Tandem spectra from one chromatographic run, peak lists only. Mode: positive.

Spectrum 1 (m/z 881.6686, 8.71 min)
strong (>30%): 881.669
medium (5-30%): 667.478 668.481
weak (<5%): 193.081 329.159 669.491 879.655

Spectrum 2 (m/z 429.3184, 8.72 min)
strong (>30%): 429.319
medium (5-30%): 181.082 427.305
weak (<5%): 184.167

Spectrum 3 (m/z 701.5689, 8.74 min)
strong (>30%): 701.568
medium (5-30%): 487.376 488.378 517.422 518.427
weak (<5%): 179.068 179.101 209.078 237.104 253.104 256.122 303.230 304.236 475.373 489.394 519.424 545.450 698.633 699.569

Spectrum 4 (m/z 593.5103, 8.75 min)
strong (>30%): 593.510
medium (5-30%): 338.343 590.432 591.412
weak (<5%): 237.107 295.150 324.328 339.349 356.346

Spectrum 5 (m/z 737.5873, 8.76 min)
strong (>30%): 734.562 735.569 737.589
medium (5-30%): 221.116 251.125 307.185 308.184 355.288 485.355 519.360 520.371 523.385 524.409 735.486

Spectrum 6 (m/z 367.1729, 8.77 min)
strong (>30%): 179.106 181.084 183.066 237.111 267.125 284.289 311.144 365.191

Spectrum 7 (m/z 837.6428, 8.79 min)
strong (>30%): 837.642
medium (5-30%): 623.449 624.453
weak (<5%): 625.457

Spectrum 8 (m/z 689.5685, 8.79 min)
strong (>30%): 687.553 689.568
medium (5-30%): 407.313 408.317 475.381 479.371
weak (<5%): 177.086 327.141 329.159 387.197 476.379 477.359 489.396

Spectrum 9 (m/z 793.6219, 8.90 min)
strong (>30%): 579.423 793.620
medium (5-30%): 580.428
weak (<5%): 581.434

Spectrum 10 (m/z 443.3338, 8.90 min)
strong (>30%): 443.334
weak (<5%): 441.209 441.331

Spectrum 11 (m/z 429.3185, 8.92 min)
strong (>30%): 429.321
medium (5-30%): 181.082 237.108 427.311

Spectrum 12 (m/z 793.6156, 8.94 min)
strong (>30%): 579.424 793.618
medium (5-30%): 241.214 293.138 580.426 790.627

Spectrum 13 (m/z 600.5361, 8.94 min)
strong (>30%): 386.342 387.347
medium (5-30%): 388.348 600.534

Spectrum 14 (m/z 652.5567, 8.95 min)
strong (>30%): 649.447 649.535 652.558
medium (5-30%): 181.083 251.238 329.156 435.338 650.458 650.533

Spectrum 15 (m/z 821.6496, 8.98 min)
strong (>30%): 821.649

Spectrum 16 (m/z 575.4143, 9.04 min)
strong (>30%): 575.413
weak (<5%): 204.103 235.131 308.292 324.289 378.349

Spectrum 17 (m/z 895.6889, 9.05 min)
strong (>30%): 895.685
medium (5-30%): 681.492
weak (<5%): 431.311 682.492 683.498 893.692

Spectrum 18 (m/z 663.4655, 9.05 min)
strong (>30%): 661.535 663.467
medium (5-30%): 463.375 661.445
weak (<5%): 235.098 660.539

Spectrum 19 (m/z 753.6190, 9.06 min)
strong (>30%): 753.623
medium (5-30%): 751.520 751.607
weak (<5%): 363.222 750.511

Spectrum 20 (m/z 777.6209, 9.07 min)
strong (>30%): 777.622
weak (<5%): 774.668 775.610

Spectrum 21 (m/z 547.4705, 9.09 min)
strong (>30%): 545.400 547.470
medium (5-30%): 298.346 545.288

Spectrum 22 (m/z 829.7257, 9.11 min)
strong (>30%): 829.725
medium (5-30%): 505.422 629.549
weak (<5%): 265.105 305.247 347.289 348.296 506.425 507.432 630.551 631.555 788.686 826.586 827.089 827.589 827.711 828.078

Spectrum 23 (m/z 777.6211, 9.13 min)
strong (>30%): 777.620
medium (5-30%): 709.575 774.668
weak (<5%): 439.310 440.321 710.573 773.656 775.357 775.608 775.672

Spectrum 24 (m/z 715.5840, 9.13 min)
strong (>30%): 715.585
medium (5-30%): 501.392 517.422 518.429
weak (<5%): 181.086 253.102 303.235 304.231 473.357 502.398 519.424 545.449 712.605 713.355 713.569 713.648

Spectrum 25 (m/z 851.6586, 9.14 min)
strong (>30%): 851.658
medium (5-30%): 637.463 638.470
weak (<5%): 639.470

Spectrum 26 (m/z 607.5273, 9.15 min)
strong (>30%): 605.426 607.526
medium (5-30%): 383.292
weak (<5%): 209.078 211.090 237.103 307.149 338.342 352.357 365.200 605.526

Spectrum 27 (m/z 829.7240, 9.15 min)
strong (>30%): 829.726
medium (5-30%): 505.421 506.425 629.547 630.556 826.586 827.092
weak (<5%): 165.048 181.082 221.116 241.213 305.245 347.287 437.259 507.445 631.550 787.665 787.712 827.586 827.706 828.096

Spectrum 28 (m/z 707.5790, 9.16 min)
strong (>30%): 493.386 707.579
medium (5-30%): 494.391 704.590 705.558
weak (<5%): 240.238 251.087 323.145 367.176 421.331 422.337 491.391 495.399 705.478

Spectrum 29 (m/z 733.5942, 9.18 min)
strong (>30%): 733.594
weak (<5%): 730.633

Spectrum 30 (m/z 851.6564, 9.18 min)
strong (>30%): 851.657
medium (5-30%): 637.464 638.470
weak (<5%): 305.135 609.433 849.646

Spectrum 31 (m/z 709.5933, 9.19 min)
strong (>30%): 709.594
medium (5-30%): 493.383 707.491 707.580
weak (<5%): 181.082 197.077 209.077 254.246 277.139 407.195 494.386 706.559

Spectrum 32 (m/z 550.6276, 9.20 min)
strong (>30%): 550.627
medium (5-30%): 247.243 265.253
weak (<5%): 149.132 153.129 181.156 195.174 215.200 233.113 263.117 298.349 339.322 363.171 547.396 548.368

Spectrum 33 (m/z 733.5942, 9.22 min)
strong (>30%): 733.594
weak (<5%): 731.632

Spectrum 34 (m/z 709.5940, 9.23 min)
strong (>30%): 707.488 707.581 709.593
weak (<5%): 197.076 212.200 223.095

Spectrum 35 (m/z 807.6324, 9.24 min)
strong (>30%): 807.631
medium (5-30%): 593.436 594.439
weak (<5%): 265.251 595.443

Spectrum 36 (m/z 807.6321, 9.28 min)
strong (>30%): 593.438 807.631
medium (5-30%): 594.442
weak (<5%): 265.252 595.444

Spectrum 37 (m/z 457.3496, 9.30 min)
strong (>30%): 457.349
weak (<5%): 197.077

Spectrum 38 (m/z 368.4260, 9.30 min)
strong (>30%): 368.424
weak (<5%): 237.106

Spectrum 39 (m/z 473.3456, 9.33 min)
strong (>30%): 473.345
medium (5-30%): 471.328
weak (<5%): 207.103

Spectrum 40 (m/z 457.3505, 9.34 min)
strong (>30%): 457.353
medium (5-30%): 181.084 197.077
weak (<5%): 295.152 455.227

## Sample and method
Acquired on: maXis
This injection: material: synthetic acyl ester mixture with fatty acid C13:0; run type: standard; method: LC-MS/MS, maXis Q-ToF, positive mode
Dataset: Synthetic mixtures of acyl esters
Accession: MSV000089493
